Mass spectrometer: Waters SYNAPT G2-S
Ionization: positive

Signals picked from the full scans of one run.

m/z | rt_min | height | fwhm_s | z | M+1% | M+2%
307.116 | 4.81 | 1.8e3 | 37 | - | - | -
360.238 | 4.81 | 1.8e3 | 45 | - | - | -
400.162 | 4.81 | 1.0e3 | 37 | - | - | -
142.967 | 4.81 | 9.2e2 | 159 | - | - | -
323.183 | 4.81 | 8.9e2 | 12 | - | - | -
124.956 | 4.81 | 3.8e2 | 73 | - | - | -
208.944 | 4.87 | 1.6e3 | 102 | - | - | -
115.965 | 4.87 | 1.3e3 | 200 | - | - | -
295.164 | 4.87 | 1.2e3 | 28 | - | - | -
136.932 | 4.87 | 1.2e3 | 167 | - | - | -
192.949 | 4.87 | 1.1e3 | 130 | - | - | -
209.940 | 4.87 | 8.7e2 | 73 | - | - | -
476.248 | 4.87 | 7.6e2 | 33 | - | - | -
278.103 | 4.87 | 6.1e2 | 25 | - | - | -
293.186 | 4.92 | 2.4e3 | 20 | - | - | -
426.185 | 4.92 | 2.1e3 | 17 | - | - | -
263.128 | 4.92 | 1.9e3 | 15 | - | - | -
245.117 | 4.92 | 1.6e3 | 17 | - | - | -
120.082 | 4.92 | 1.6e3 | 20 | - | - | -
153.020 | 4.92 | 1.5e3 | 24 | - | - | -
161.060 | 4.92 | 9.2e2 | 35 | - | - | -
289.104 | 5.00 | 2.9e3 | 25 | - | - | -
370.223 | 5.00 | 1.2e3 | 20 | - | - | -
411.234 | 5.00 | 1.2e3 | 32 | - | - | -
125.987 | 5.00 | 8.7e2 | 171 | - | - | -
467.195 | 5.00 | 4.9e2 | 37 | - | - | -
383.132 | 5.06 | 2.5e3 | 17 | - | - | -
427.234 | 5.06 | 2.1e3 | 17 | - | - | -
191.144 | 5.06 | 2.0e3 | 20 | - | - | -
260.128 | 5.06 | 1.7e3 | 17 | - | - | -
207.102 | 5.06 | 1.5e3 | 17 | - | - | -
181.933 | 5.06 | 1.1e3 | 98 | - | - | -
179.067 | 5.06 | 9.3e2 | 28 | - | - | -
191.934 | 5.06 | 5.0e2 | 65 | - | - | -
305.147 | 5.14 | 3.3e3 | 33 | - | - | -
235.169 | 5.14 | 2.6e3 | 28 | - | - | -
151.923 | 5.14 | 1.3e3 | 150 | - | - | -
217.159 | 5.14 | 1.3e3 | 25 | - | - | -
218.928 | 5.14 | 1.2e3 | 159 | - | - | -
236.939 | 5.14 | 1.2e3 | 142 | - | - | -
611.344 | 5.14 | 1.1e3 | 25 | - | - | -
250.901 | 5.14 | 1.0e3 | 118 | - | - | -
131.050 | 5.14 | 9.1e2 | 32 | - | - | -
521.198 | 5.14 | 7.6e2 | 17 | - | - | -
286.921 | 5.14 | 6.8e2 | 70 | - | - | -
210.034 | 5.14 | 6.0e2 | 20 | - | - | -
187.128 | 5.14 | 5.4e2 | 32 | - | - | -
150.915 | 5.14 | 3.9e2 | 28 | - | - | -
268.911 | 5.20 | 3.4e3 | 82 | - | - | -
399.162 | 5.20 | 2.0e3 | 33 | - | - | -
126.972 | 5.20 | 1.9e3 | 93 | - | - | -
191.941 | 5.20 | 1.7e3 | 142 | - | - | -
167.918 | 5.20 | 1.4e3 | 102 | - | - | -
227.884 | 5.20 | 5.6e2 | 25 | - | - | -
179.918 | 5.20 | 4.7e2 | 60 | - | - | -
247.108 | 5.20 | 4.1e2 | 21 | - | - | -
133.065 | 5.28 | 3.4e3 | 23 | - | - | -
614.271 | 5.28 | 1.4e3 | 32 | - | - | -
149.061 | 5.28 | 1.4e3 | 20 | - | - | -
358.130 | 5.28 | 5.6e2 | 28 | - | - | -
287.126 | 5.34 | 3.0e3 | 12 | - | - | -
163.076 | 5.34 | 5.7e2 | 32 | - | - | -
445.148 | 5.34 | 5.5e2 | 28 | - | - | -
141.019 | 5.34 | 4.8e2 | 32 | - | - | -
222.960 | 5.34 | 3.1e2 | 53 | - | - | -
507.224 | 5.40 | 1.9e3 | 12 | - | - | -
107.050 | 5.40 | 9.6e2 | 28 | - | - | -
141.959 | 5.40 | 9.5e2 | 151 | - | - | -
254.023 | 5.40 | 8.4e2 | 33 | - | - | -
138.056 | 5.40 | 7.1e2 | 25 | - | - | -
209.928 | 5.40 | 7.1e2 | 60 | - | - | -
195.088 | 5.40 | 4.6e2 | 28 | - | - | -
168.102 | 5.47 | 3.6e3 | 32 | - | - | -
407.132 | 5.47 | 2.5e3 | 21 | - | - | -
225.147 | 5.47 | 2.0e3 | 20 | - | - | -
196.097 | 5.47 | 1.4e3 | 33 | - | - | -
130.967 | 5.47 | 1.3e3 | 130 | - | - | -
247.097 | 5.53 | 2.3e3 | 25 | - | - | -
108.081 | 5.53 | 2.1e3 | 32 | - | - | -
343.133 | 5.53 | 1.7e3 | 32 | - | - | -
433.196 | 5.53 | 1.5e3 | 25 | - | - | -
245.165 | 5.53 | 1.4e3 | 44 | - | - | -
181.075 | 5.53 | 9.8e2 | 48 | - | - | -
159.957 | 5.53 | 8.8e2 | 150 | - | - | -
361.160 | 5.53 | 4.9e2 | 25 | - | - | -
184.885 | 5.53 | 3.9e2 | 24 | - | - | -
558.612 | 5.61 | 3.3e3 | 17 | - | - | -
698.262 | 5.61 | 2.6e3 | 17 | - | - | -
698.512 | 5.61 | 2.4e3 | 17 | - | - | -
117.935 | 5.61 | 1.0e3 | 154 | - | - | -
173.079 | 5.61 | 6.5e2 | 78 | - | - | -
255.099 | 5.61 | 5.0e2 | 32 | - | - | -
255.157 | 5.67 | 9.0e2 | 49 | - | - | -
269.137 | 5.75 | 3.0e3 | 29 | - | - | -
486.233 | 5.75 | 2.2e3 | 24 | - | - | -
415.157 | 5.75 | 1.8e3 | 32 | - | - | -
373.147 | 5.75 | 1.6e3 | 12 | - | - | -
454.210 | 5.81 | 3.1e3 | 29 | - | - | -
367.173 | 5.81 | 2.8e3 | 24 | - | - | -
223.132 | 5.81 | 2.4e3 | 25 | - | - | -
205.122 | 5.81 | 2.2e3 | 84 | - | - | -
239.127 | 5.81 | 2.1e3 | 20 | - | - | -
121.066 | 5.81 | 1.2e3 | 29 | - | - | -
423.164 | 5.87 | 3.2e3 | 16 | - | - | -
471.220 | 5.87 | 2.7e3 | 67 | - | - | -
227.143 | 5.87 | 2.6e3 | 46 | - | - | -
530.248 | 5.87 | 2.5e3 | 16 | 1 | 43 | -
308.149 | 5.87 | 1.5e3 | 25 | - | - | -
459.220 | 5.87 | 1.2e3 | 29 | - | - | -
245.117 | 5.95 | 3.4e3 | 17 | - | - | -
120.081 | 5.95 | 3.2e3 | 21 | - | - | -
488.250 | 5.95 | 2.7e3 | 16 | - | - | -
309.131 | 5.95 | 2.7e3 | 29 | - | - | -
479.151 | 5.95 | 2.5e3 | 34 | - | - | -
596.256 | 5.95 | 2.1e3 | 33 | - | - | -
126.092 | 5.95 | 2.0e3 | 55 | - | - | -
433.189 | 5.95 | 2.0e3 | 34 | - | - | -
293.171 | 5.95 | 1.6e3 | 29 | - | - | -
215.106 | 5.95 | 8.9e2 | 37 | - | - | -
247.094 | 6.01 | 3.1e3 | 17 | - | - | -
259.131 | 6.01 | 3.1e3 | 72 | - | - | -
385.147 | 6.01 | 2.4e3 | 46 | - | - | -
159.081 | 6.01 | 1.7e3 | 26 | - | - | -
377.195 | 6.09 | 3.7e3 | 17 | - | - | -
433.147 | 6.09 | 3.4e3 | 21 | - | - | -
499.216 | 6.09 | 3.1e3 | 29 | - | - | -
107.086 | 6.09 | 2.6e3 | 72 | - | - | -
179.144 | 6.09 | 1.5e3 | 29 | - | - | -
115.055 | 6.15 | 3.6e3 | 43 | - | - | -
433.197 | 6.15 | 3.2e3 | 24 | - | - | -
219.138 | 6.15 | 2.7e3 | 67 | - | - | -
161.097 | 6.15 | 2.6e3 | 62 | - | - | -
317.147 | 6.15 | 2.5e3 | 21 | - | - | -
194.118 | 6.15 | 2.2e3 | 72 | - | - | -
117.070 | 6.15 | 2.1e3 | 79 | - | - | -
322.201 | 6.15 | 2.0e3 | 50 | - | - | -
114.067 | 6.15 | 1.4e3 | 79 | - | - | -
753.366 | 6.15 | 1.2e3 | 29 | - | - | -
187.149 | 6.24 | 3.4e3 | 58 | - | - | -
447.162 | 6.24 | 3.4e3 | 26 | - | - | -
449.178 | 6.24 | 2.8e3 | 70 | - | - | -
129.069 | 6.24 | 2.3e3 | 46 | - | - | -
199.149 | 6.24 | 2.3e3 | 75 | - | - | -
173.133 | 6.24 | 2.3e3 | 80 | - | - | -
141.071 | 6.24 | 2.2e3 | 63 | - | - | -
239.163 | 6.24 | 2.1e3 | 67 | - | - | -
183.117 | 6.24 | 2.0e3 | 58 | - | - | -
399.199 | 6.24 | 1.9e3 | 33 | - | - | -
379.173 | 6.24 | 1.7e3 | 55 | - | - | -
233.154 | 6.24 | 1.7e3 | 79 | - | - | -
571.309 | 6.24 | 1.4e3 | 38 | - | - | -
479.186 | 6.24 | 1.3e3 | 43 | - | - | -
187.112 | 6.24 | 1.1e3 | 55 | - | - | -
149.133 | 6.30 | 3.3e3 | 79 | - | - | -
189.090 | 6.30 | 3.3e3 | 38 | - | - | -
128.063 | 6.30 | 2.8e3 | 55 | - | - | -
381.189 | 6.30 | 2.7e3 | 55 | - | - | -
281.136 | 6.30 | 2.5e3 | 24 | - | - | -
165.070 | 6.30 | 2.4e3 | 33 | - | - | -
483.215 | 6.30 | 2.4e3 | 33 | - | - | -
118.066 | 6.30 | 2.3e3 | 75 | - | - | -
305.137 | 6.30 | 2.2e3 | 34 | - | - | -
527.246 | 6.30 | 2.1e3 | 51 | - | - | -
335.221 | 6.30 | 2.0e3 | 70 | - | - | -
203.071 | 6.30 | 2.0e3 | 46 | - | - | -
152.063 | 6.30 | 1.9e3 | 38 | - | - | -
395.167 | 6.30 | 1.9e3 | 29 | - | - | -
177.128 | 6.30 | 1.7e3 | 87 | - | - | -
137.096 | 6.30 | 1.4e3 | 36 | - | - | -
335.148 | 6.36 | 3.5e3 | 17 | - | - | -
197.133 | 6.36 | 3.1e3 | 33 | - | - | -
355.136 | 6.36 | 3.0e3 | 21 | 1 | 31 | -
157.102 | 6.36 | 3.0e3 | 45 | - | - | -
175.149 | 6.36 | 2.9e3 | 70 | - | - | -
425.141 | 6.36 | 2.7e3 | 21 | - | - | -
172.976 | 6.36 | 2.6e3 | 67 | - | - | -
203.143 | 6.36 | 2.5e3 | 55 | - | - | -
485.237 | 6.36 | 2.5e3 | 36 | - | - | -
211.148 | 6.36 | 2.5e3 | 38 | - | - | -
143.086 | 6.36 | 2.3e3 | 50 | - | - | -
333.206 | 6.36 | 2.3e3 | 50 | - | - | -
185.133 | 6.36 | 2.3e3 | 66 | - | - | -
307.153 | 6.36 | 2.2e3 | 53 | - | - | -
179.107 | 6.36 | 2.1e3 | 33 | - | - | -
383.204 | 6.36 | 2.1e3 | 53 | - | - | -
555.276 | 6.36 | 2.0e3 | 29 | - | - | -
290.103 | 6.36 | 2.0e3 | 24 | - | - | -
155.086 | 6.36 | 2.0e3 | 41 | - | - | -
189.128 | 6.36 | 1.8e3 | 38 | - | - | -
232.997 | 6.36 | 1.7e3 | 58 | - | - | -
514.260 | 6.36 | 1.6e3 | 26 | - | - | -
169.103 | 6.36 | 1.4e3 | 70 | - | - | -
207.138 | 6.36 | 1.2e3 | 84 | - | - | -
215.144 | 6.36 | 1.2e3 | 29 | - | - | -
389.193 | 6.36 | 1.1e3 | 55 | - | - | -
181.087 | 6.44 | 3.7e3 | 16 | - | - | -
310.141 | 6.44 | 3.5e3 | 29 | - | - | -
509.271 | 6.44 | 3.4e3 | 29 | - | - | -
119.086 | 6.44 | 3.3e3 | 70 | - | - | -
425.177 | 6.44 | 3.2e3 | 46 | - | - | -
